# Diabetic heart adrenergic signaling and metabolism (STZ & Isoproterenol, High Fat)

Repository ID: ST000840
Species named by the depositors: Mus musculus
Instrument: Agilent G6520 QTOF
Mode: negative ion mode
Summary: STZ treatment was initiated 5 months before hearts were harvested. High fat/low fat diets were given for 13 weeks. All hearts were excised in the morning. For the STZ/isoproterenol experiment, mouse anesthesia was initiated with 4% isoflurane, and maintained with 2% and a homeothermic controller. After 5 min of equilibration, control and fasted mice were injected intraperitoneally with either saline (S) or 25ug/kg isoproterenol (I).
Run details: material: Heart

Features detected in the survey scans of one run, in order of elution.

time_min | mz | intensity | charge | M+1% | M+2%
0.16 | 316.881 | 1.0e3 | - | - | -
0.21 | 281.250 | 5.9e2 | - | - | -
0.27 | 209.068 | 6.0e2 | - | - | -
0.32 | 193.057 | 6.9e2 | - | - | -
0.36 | 265.028 | 6.6e2 | - | - | -
0.37 | 330.974 | 6.9e2 | - | - | -
0.37 | 280.987 | 6.6e2 | - | - | -
0.41 | 330.922 | 9.9e2 | - | - | -
0.41 | 332.274 | 6.7e2 | - | - | -
0.41 | 281.246 | 6.1e2 | - | - | -
0.44 | 176.899 | 1.1e3 | - | - | -
0.44 | 210.932 | 7.7e2 | - | - | -
0.44 | 171.140 | 6.1e2 | - | - | -
0.46 | 249.040 | 8.0e2 | - | - | -
0.46 | 280.985 | 6.3e2 | - | - | -
0.47 | 443.129 | 1.3e3 | - | - | -
0.47 | 227.204 | 6.7e2 | - | - | -
0.49 | 177.041 | 7.9e2 | - | - | -
0.52 | 465.124 | 9.0e2 | - | - | -
0.52 | 647.467 | 6.8e2 | - | - | -
0.52 | 828.996 | 6.4e2 | - | - | -
0.52 | 174.061 | 5.8e2 | - | - | -
0.55 | 174.955 | 7.6e2 | - | - | -
0.55 | 180.993 | 7.0e2 | - | - | -
0.57 | 272.883 | 9.7e2 | - | - | -
0.57 | 1010.006 | 6.8e2 | - | - | -
0.59 | 345.091 | 7.8e2 | - | - | -
0.62 | 291.097 | 8.1e2 | - | - | -
0.64 | 275.108 | 1.0e3 | - | - | -
0.65 | 691.977 | 6.9e2 | - | - | -
0.72 | 367.241 | 8.6e2 | - | - | -
0.74 | 465.131 | 8.2e2 | - | - | -
0.75 | 325.027 | 1.1e3 | - | - | -
0.75 | 196.904 | 6.6e2 | - | - | -
0.75 | 274.052 | 6.5e2 | - | - | -
0.79 | 603.960 | 7.5e2 | - | - | -
0.79 | 330.979 | 6.8e2 | - | - | -
0.79 | 828.990 | 6.6e2 | - | - | -
0.79 | 193.053 | 6.4e2 | - | - | -
0.82 | 234.998 | 8.6e2 | - | - | -
0.82 | 710.949 | 5.7e2 | - | - | -
0.84 | 259.921 | 7.8e2 | - | - | -
0.87 | 275.107 | 1.1e3 | - | - | -
0.87 | 286.912 | 9.7e2 | - | - | -
0.87 | 422.228 | 9.7e2 | - | - | -
0.89 | 636.211 | 7.7e2 | - | - | -
0.90 | 260.919 | 5.8e2 | - | - | -
0.92 | 318.880 | 6.0e2 | - | - | -
0.94 | 177.041 | 1.0e3 | - | - | -
0.94 | 195.809 | 8.1e2 | - | - | -
0.94 | 389.308 | 7.3e2 | - | - | -
0.95 | 329.287 | 7.4e2 | - | - | -
0.95 | 188.938 | 5.7e2 | - | - | -
0.97 | 316.881 | 9.2e2 | - | - | -
0.97 | 256.236 | 6.3e2 | - | - | -
0.97 | 233.925 | 6.0e2 | - | - | -
1.02 | 94.926 | 5.7e2 | - | - | -
1.04 | 265.146 | 6.9e2 | - | - | -
1.05 | 828.649 | 5.9e2 | 1 | 73 | -
1.07 | 376.840 | 6.2e2 | - | - | -
1.07 | 700.501 | 6.2e2 | - | - | -
1.07 | 407.160 | 6.0e2 | - | - | -
1.09 | 188.940 | 7.8e2 | - | - | -
1.10 | 171.138 | 6.4e2 | - | - | -
1.12 | 316.879 | 7.6e2 | - | - | -
1.12 | 380.977 | 6.6e2 | - | - | -
1.12 | 193.052 | 5.9e2 | - | - | -
1.13 | 141.015 | 7.9e2 | - | - | -
1.15 | 193.057 | 6.9e2 | - | - | -
1.15 | 235.001 | 5.9e2 | - | - | -
1.17 | 249.037 | 7.2e2 | - | - | -
1.18 | 111.000 | 6.6e2 | - | - | -
1.20 | 600.236 | 6.5e2 | - | - | -
1.20 | 209.068 | 6.0e2 | - | - | -
1.23 | 197.808 | 1.4e3 | - | - | -
1.25 | 325.031 | 1.1e3 | - | - | -
1.25 | 176.901 | 9.5e2 | - | - | -
1.25 | 647.464 | 6.9e2 | - | - | -
1.28 | 227.201 | 6.1e2 | - | - | -
1.28 | 636.209 | 5.7e2 | - | - | -
1.30 | 330.922 | 8.2e2 | - | - | -
1.30 | 367.243 | 8.2e2 | - | - | -
1.30 | 330.978 | 7.6e2 | - | - | -
1.30 | 380.977 | 5.9e2 | - | - | -
1.32 | 336.900 | 7.7e2 | - | - | -
1.33 | 286.913 | 1.1e3 | - | - | -
1.33 | 272.881 | 1.0e3 | - | - | -
1.33 | 257.925 | 1.0e3 | - | - | -
1.33 | 316.882 | 9.3e2 | - | - | -
1.33 | 330.919 | 8.5e2 | - | - | -
1.35 | 280.983 | 7.2e2 | - | - | -
1.37 | 271.100 | 1.2e3 | - | - | -
1.37 | 256.238 | 7.8e2 | - | - | -
1.37 | 284.268 | 7.5e2 | - | - | -
1.38 | 312.910 | 9.3e2 | - | - | -
1.38 | 265.151 | 7.6e2 | - | - | -
1.40 | 198.955 | 1.2e3 | - | - | -
1.40 | 230.986 | 6.8e2 | - | - | -
1.42 | 177.042 | 9.7e2 | - | - | -
1.42 | 389.312 | 8.5e2 | - | - | -
1.42 | 193.053 | 6.7e2 | - | - | -
1.42 | 241.219 | 6.3e2 | - | - | -
1.43 | 260.920 | 5.9e2 | - | - | -
1.45 | 392.292 | 9.5e2 | - | - | -
1.45 | 871.626 | 9.0e2 | - | - | -
1.45 | 430.977 | 5.8e2 | - | - | -
1.48 | 406.159 | 1.4e3 | - | - | -
1.48 | 600.532 | 6.3e2 | - | - | -
1.50 | 248.976 | 1.0e3 | - | - | -
1.50 | 259.922 | 8.4e2 | - | - | -
1.50 | 249.031 | 8.1e2 | - | - | -
1.50 | 389.307 | 7.8e2 | - | - | -
1.52 | 711.941 | 9.3e2 | - | - | -
1.52 | 465.137 | 8.6e2 | 1 | 48 | -
1.52 | 336.902 | 5.8e2 | - | - | -
1.53 | 422.232 | 8.5e2 | - | - | -
1.53 | 265.148 | 7.2e2 | - | - | -
1.53 | 407.155 | 5.9e2 | - | - | -
1.53 | 691.982 | 5.8e2 | - | - | -
1.55 | 176.898 | 9.3e2 | - | - | -
1.58 | 599.529 | 1.4e3 | - | - | -
1.58 | 332.270 | 1.1e3 | - | - | -
1.58 | 208.071 | 1.0e3 | - | - | -
1.58 | 601.528 | 6.1e2 | - | - | -
1.58 | 330.978 | 5.8e2 | - | - | -
1.60 | 715.361 | 6.2e2 | - | - | -
1.62 | 502.257 | 1.2e3 | - | - | -
1.62 | 661.352 | 8.5e2 | - | - | -
1.62 | 138.942 | 7.6e2 | - | - | -
1.62 | 709.351 | 6.9e2 | - | - | -
1.62 | 737.365 | 6.2e2 | - | - | -
1.63 | 346.095 | 1.3e3 | - | - | -
1.63 | 246.899 | 1.1e3 | - | - | -
1.63 | 504.265 | 7.1e2 | - | - | -
1.63 | 753.374 | 7.1e2 | - | - | -
1.63 | 619.324 | 6.6e2 | - | - | -
1.63 | 729.363 | 6.3e2 | - | - | -
1.63 | 693.333 | 6.3e2 | - | - | -
1.63 | 701.359 | 6.2e2 | - | - | -
1.63 | 232.063 | 6.2e2 | - | - | -
1.63 | 420.147 | 6.2e2 | - | - | -
1.65 | 317.095 | 1.3e3 | - | - | -
1.65 | 180.928 | 1.1e3 | - | - | -
1.65 | 543.284 | 1.1e3 | - | - | -
1.65 | 291.102 | 9.4e2 | - | - | -
1.65 | 663.346 | 9.0e2 | - | - | -
1.65 | 519.257 | 8.7e2 | - | - | -
1.65 | 527.275 | 8.5e2 | - | - | -
1.65 | 475.269 | 8.3e2 | - | - | -
1.65 | 665.336 | 7.9e2 | - | - | -
1.65 | 476.265 | 6.8e2 | - | - | -
1.65 | 202.055 | 6.4e2 | - | - | -
1.65 | 574.301 | 6.2e2 | - | - | -
1.65 | 255.823 | 6.1e2 | - | - | -
1.65 | 677.342 | 6.0e2 | - | - | -
1.65 | 707.360 | 5.9e2 | - | - | -
1.67 | 432.263 | 1.3e3 | - | - | -
1.67 | 517.273 | 1.3e3 | - | - | -
1.67 | 317.101 | 1.3e3 | - | - | -
1.67 | 288.069 | 1.1e3 | - | - | -
1.67 | 531.276 | 1.0e3 | - | - | -
1.67 | 446.241 | 9.4e2 | - | - | -
1.67 | 635.347 | 9.4e2 | - | - | -
1.67 | 691.352 | 8.6e2 | - | - | -
1.67 | 514.264 | 8.2e2 | - | - | -
1.67 | 422.123 | 8.0e2 | - | - | -
1.67 | 528.271 | 7.7e2 | - | - | -
1.67 | 643.362 | 6.9e2 | - | - | -
1.67 | 219.847 | 6.7e2 | - | - | -
1.67 | 174.958 | 6.3e2 | - | - | -
1.67 | 657.338 | 6.0e2 | - | - | -
1.67 | 690.355 | 5.8e2 | - | - | -
1.68 | 390.128 | 1.4e3 | - | - | -
1.68 | 445.205 | 1.0e3 | - | - | -
1.68 | 318.150 | 9.5e2 | - | - | -
1.68 | 530.293 | 8.9e2 | - | - | -
1.68 | 132.870 | 8.1e2 | - | - | -
1.68 | 664.335 | 7.5e2 | - | - | -
1.68 | 755.378 | 7.4e2 | - | - | -
1.68 | 443.192 | 7.2e2 | - | - | -
1.68 | 290.069 | 6.7e2 | - | - | -
1.68 | 94.926 | 6.0e2 | - | - | -
1.68 | 621.305 | 5.8e2 | - | - | -
1.70 | 316.067 | 1.3e3 | - | - | -
1.70 | 402.146 | 1.2e3 | - | - | -
1.70 | 372.131 | 1.2e3 | - | - | -
1.70 | 304.064 | 1.1e3 | - | - | -
1.70 | 415.175 | 9.9e2 | - | - | -
1.70 | 448.263 | 9.6e2 | - | - | -
1.70 | 474.254 | 8.5e2 | - | - | -
1.70 | 261.130 | 7.7e2 | - | - | -
1.70 | 330.089 | 7.6e2 | - | - | -
1.70 | 343.111 | 7.3e2 | - | - | -
1.70 | 484.233 | 6.7e2 | - | - | -
1.70 | 358.154 | 6.0e2 | - | - | -
1.70 | 336.898 | 6.0e2 | - | - | -
1.72 | 486.246 | 1.3e3 | - | - | -
1.72 | 174.060 | 1.2e3 | - | - | -
1.72 | 177.041 | 1.2e3 | - | - | -
1.72 | 828.990 | 9.9e2 | - | - | -
1.72 | 253.022 | 8.7e2 | - | - | -
1.72 | 162.962 | 7.5e2 | - | - | -
1.73 | 501.257 | 1.3e3 | - | - | -
1.73 | 513.279 | 1.2e3 | - | - | -
1.73 | 234.923 | 7.5e2 | - | - | -
1.73 | 304.172 | 5.7e2 | - | - | -
1.73 | 193.056 | 5.7e2 | - | - | -
1.75 | 228.932 | 1.4e3 | - | - | -
1.75 | 449.287 | 1.3e3 | - | - | -
1.75 | 581.364 | 1.1e3 | - | - | -
1.75 | 176.984 | 9.5e2 | - | - | -
1.75 | 164.981 | 8.3e2 | - | - | -
1.75 | 204.914 | 7.0e2 | - | - | -
1.75 | 248.972 | 5.7e2 | - | - | -
1.76 | 198.895 | 9.1e2 | - | - | -
1.76 | 288.908 | 8.1e2 | - | - | -
1.76 | 204.969 | 6.6e2 | - | - | -
1.76 | 427.184 | 5.8e2 | - | - | -
1.78 | 258.920 | 1.0e3 | - | - | -
1.78 | 200.891 | 6.6e2 | - | - | -
1.80 | 160.843 | 1.1e3 | - | - | -
1.80 | 173.958 | 7.1e2 | - | - | -
1.81 | 407.274 | 1.2e3 | - | - | -
1.81 | 529.268 | 1.2e3 | - | - | -
1.81 | 233.925 | 8.8e2 | - | - | -
1.81 | 667.319 | 7.8e2 | - | - | -
1.81 | 502.234 | 5.8e2 | - | - | -
1.83 | 469.219 | 7.9e2 | - | - | -
1.83 | 677.316 | 7.0e2 | - | - | -
1.85 | 541.249 | 1.4e3 | - | - | -
1.85 | 763.349 | 6.8e2 | - | - | -
1.85 | 805.368 | 6.3e2 | - | - | -
1.86 | 416.269 | 1.3e3 | - | - | -
1.86 | 403.192 | 8.1e2 | - | - | -
1.86 | 663.325 | 8.0e2 | - | - | -
1.86 | 695.336 | 7.6e2 | - | - | -
1.86 | 618.283 | 6.9e2 | - | - | -
1.86 | 589.278 | 6.7e2 | - | - | -
1.88 | 199.805 | 1.4e3 | - | - | -
1.88 | 501.228 | 1.3e3 | - | - | -
1.88 | 539.249 | 1.2e3 | - | - | -
1.88 | 246.939 | 1.2e3 | - | - | -
1.88 | 659.305 | 1.1e3 | - | - | -
1.88 | 639.306 | 1.1e3 | - | - | -
1.88 | 553.250 | 1.0e3 | - | - | -
1.88 | 731.340 | 9.5e2 | - | - | -
1.88 | 729.352 | 9.1e2 | - | - | -
1.88 | 693.323 | 8.3e2 | - | - | -
1.88 | 787.376 | 7.3e2 | - | - | -
1.88 | 427.365 | 6.4e2 | - | - | -
1.88 | 745.341 | 5.7e2 | - | - | -
1.90 | 499.219 | 1.4e3 | - | - | -
1.90 | 525.252 | 1.3e3 | - | - | -
1.90 | 615.280 | 1.2e3 | - | - | -
1.90 | 623.318 | 1.2e3 | - | - | -
1.90 | 870.624 | 1.1e3 | - | - | -
1.90 | 655.323 | 1.1e3 | - | - | -
1.90 | 715.343 | 1.0e3 | - | - | -
1.90 | 689.327 | 1.0e3 | - | - | -
1.90 | 471.231 | 9.6e2 | - | - | -
1.90 | 439.179 | 9.3e2 | - | - | -
1.90 | 425.173 | 9.0e2 | - | - | -
1.90 | 845.612 | 7.4e2 | - | - | -
1.90 | 661.331 | 7.2e2 | - | - | -
1.90 | 653.312 | 7.2e2 | - | - | -
1.90 | 317.155 | 6.7e2 | - | - | -
1.90 | 765.356 | 6.7e2 | - | - | -
1.91 | 631.283 | 1.3e3 | - | - | -
1.91 | 555.250 | 1.3e3 | - | - | -
1.91 | 505.252 | 1.2e3 | - | - | -
1.91 | 613.278 | 1.2e3 | - | - | -
1.91 | 491.256 | 1.2e3 | - | - | -
1.91 | 633.292 | 1.2e3 | - | - | -
1.91 | 509.247 | 1.1e3 | - | - | -
1.91 | 497.223 | 1.1e3 | - | - | -
1.91 | 629.284 | 1.0e3 | - | - | -
1.91 | 569.263 | 9.6e2 | - | - | -
1.91 | 611.289 | 9.2e2 | - | - | -
1.91 | 394.281 | 9.2e2 | - | - | -
1.91 | 459.261 | 9.1e2 | - | - | -
1.91 | 391.199 | 9.0e2 | - | - | -
1.91 | 711.344 | 8.6e2 | - | - | -
1.91 | 176.048 | 7.9e2 | - | - | -
1.91 | 669.320 | 7.5e2 | - | - | -
1.91 | 673.481 | 7.3e2 | - | - | -
1.91 | 741.354 | 7.3e2 | - | - | -
1.91 | 737.371 | 6.7e2 | - | - | -
1.91 | 771.378 | 6.5e2 | - | - | -
1.91 | 807.362 | 6.4e2 | - | - | -
1.93 | 571.253 | 1.1e3 | - | - | -
1.93 | 567.276 | 1.1e3 | - | - | -
1.93 | 597.277 | 1.0e3 | - | - | -
1.93 | 523.256 | 1.0e3 | - | - | -
1.93 | 429.203 | 1.0e3 | - | - | -
1.93 | 129.091 | 1.0e3 | - | - | -
1.93 | 643.304 | 1.0e3 | - | - | -
1.93 | 507.248 | 9.6e2 | - | - | -
1.93 | 713.347 | 9.0e2 | - | - | -
1.93 | 577.269 | 8.7e2 | - | - | -
1.93 | 563.281 | 8.1e2 | - | - | -
1.93 | 727.351 | 7.9e2 | - | - | -
1.93 | 579.279 | 7.7e2 | - | - | -
1.93 | 432.250 | 7.5e2 | - | - | -
1.93 | 435.244 | 7.3e2 | - | - | -
1.93 | 743.350 | 6.8e2 | - | - | -
1.95 | 539.257 | 1.3e3 | - | - | -
1.95 | 575.248 | 1.2e3 | - | - | -
1.95 | 639.317 | 1.1e3 | - | - | -
1.95 | 227.194 | 1.1e3 | - | - | -
1.95 | 691.317 | 1.0e3 | - | - | -
1.95 | 687.320 | 1.0e3 | - | - | -
1.95 | 406.293 | 8.0e2 | - | - | -
1.95 | 401.202 | 7.6e2 | - | - | -
1.95 | 789.365 | 6.6e2 | - | - | -
1.96 | 420.281 | 1.4e3 | - | - | -
1.96 | 469.206 | 1.4e3 | - | - | -
1.96 | 529.244 | 1.2e3 | - | - | -
1.96 | 581.286 | 1.1e3 | - | - | -
1.96 | 636.220 | 7.4e2 | - | - | -
1.96 | 129.055 | 7.4e2 | - | - | -
1.96 | 473.376 | 6.4e2 | - | - | -
1.96 | 807.380 | 6.3e2 | - | - | -
1.96 | 341.183 | 6.1e2 | - | - | -
1.96 | 773.372 | 5.9e2 | - | - | -
1.98 | 657.301 | 1.3e3 | - | - | -
1.98 | 586.343 | 1.3e3 | - | - | -
1.98 | 118.905 | 1.3e3 | - | - | -
1.98 | 615.286 | 1.2e3 | - | - | -
1.98 | 603.960 | 1.1e3 | - | - | -
1.98 | 155.072 | 1.1e3 | - | - | -
1.98 | 619.290 | 1.1e3 | - | - | -
1.98 | 573.255 | 1.0e3 | - | - | -
1.98 | 90.986 | 9.8e2 | - | - | -
1.98 | 699.348 | 8.7e2 | - | - | -
1.98 | 653.322 | 8.1e2 | - | - | -
1.98 | 495.237 | 7.8e2 | - | - | -
1.98 | 403.309 | 7.7e2 | - | - | -
1.98 | 709.351 | 7.2e2 | - | - | -
1.98 | 667.310 | 7.1e2 | - | - | -
1.98 | 469.947 | 7.0e2 | - | - | -
1.98 | 255.376 | 6.8e2 | - | - | -
1.98 | 685.328 | 6.7e2 | - | - | -
1.98 | 622.326 | 6.5e2 | - | - | -
1.98 | 747.358 | 6.3e2 | - | - | -
2.00 | 587.309 | 1.2e3 | - | - | -
2.00 | 471.220 | 1.0e3 | - | - | -
2.00 | 465.180 | 9.0e2 | - | - | -
2.00 | 281.250 | 8.6e2 | - | - | -
2.00 | 537.248 | 8.6e2 | - | - | -
2.00 | 346.281 | 7.3e2 | - | - | -
2.00 | 701.332 | 6.7e2 | - | - | -
2.00 | 854.667 | 6.6e2 | - | - | -
2.00 | 769.378 | 6.5e2 | - | - | -
2.00 | 753.379 | 5.9e2 | - | - | -
2.01 | 373.187 | 1.3e3 | - | - | -
2.01 | 623.313 | 1.2e3 | - | - | -
2.01 | 333.157 | 1.1e3 | - | - | -
2.01 | 485.219 | 1.0e3 | - | - | -
2.01 | 394.277 | 9.7e2 | - | - | -
2.01 | 511.241 | 9.3e2 | - | - | -
2.01 | 427.177 | 8.9e2 | - | - | -
2.01 | 569.252 | 7.7e2 | - | - | -
2.01 | 169.087 | 6.5e2 | - | - | -
2.01 | 673.468 | 6.2e2 | - | - | -
2.01 | 346.285 | 6.1e2 | - | - | -
2.01 | 111.045 | 6.1e2 | - | - | -
2.01 | 705.995 | 6.0e2 | - | - | -
2.01 | 737.354 | 6.0e2 | - | - | -
2.03 | 351.310 | 1.2e3 | - | - | -
2.03 | 603.275 | 1.1e3 | - | - | -
2.03 | 693.972 | 1.0e3 | - | - | -
2.03 | 241.110 | 1.0e3 | - | - | -
2.03 | 364.285 | 9.8e2 | - | - | -
2.03 | 641.305 | 9.8e2 | - | - | -
2.03 | 697.335 | 8.3e2 | - | - | -
2.05 | 527.241 | 1.3e3 | - | - | -
2.05 | 595.290 | 8.7e2 | - | - | -
2.05 | 137.060 | 6.5e2 | - | - | -
2.06 | 998.014 | 1.3e3 | - | - | -
2.06 | 583.267 | 1.0e3 | - | - | -
2.06 | 227.199 | 9.9e2 | - | - | -
2.06 | 281.247 | 9.8e2 | - | - | -
2.06 | 153.092 | 8.1e2 | - | - | -
2.06 | 357.935 | 7.9e2 | - | - | -
2.06 | 171.136 | 7.4e2 | - | - | -
2.06 | 125.097 | 6.9e2 | - | - | -
2.06 | 444.331 | 6.6e2 | - | - | -
2.06 | 669.312 | 6.4e2 | - | - | -
2.08 | 149.008 | 1.2e3 | - | - | -
2.08 | 755.388 | 5.9e2 | - | - | -
2.10 | 240.062 | 1.0e3 | - | - | -
2.10 | 553.342 | 1.0e3 | - | - | -
2.10 | 271.113 | 8.9e2 | - | - | -
2.10 | 343.305 | 7.4e2 | - | - | -
2.10 | 314.082 | 6.5e2 | - | - | -
2.11 | 473.384 | 1.4e3 | - | - | -
2.11 | 152.884 | 1.3e3 | - | - | -
2.11 | 617.485 | 9.9e2 | - | - | -
2.11 | 287.061 | 8.3e2 | - | - | -
2.13 | 150.887 | 1.1e3 | - | - | -
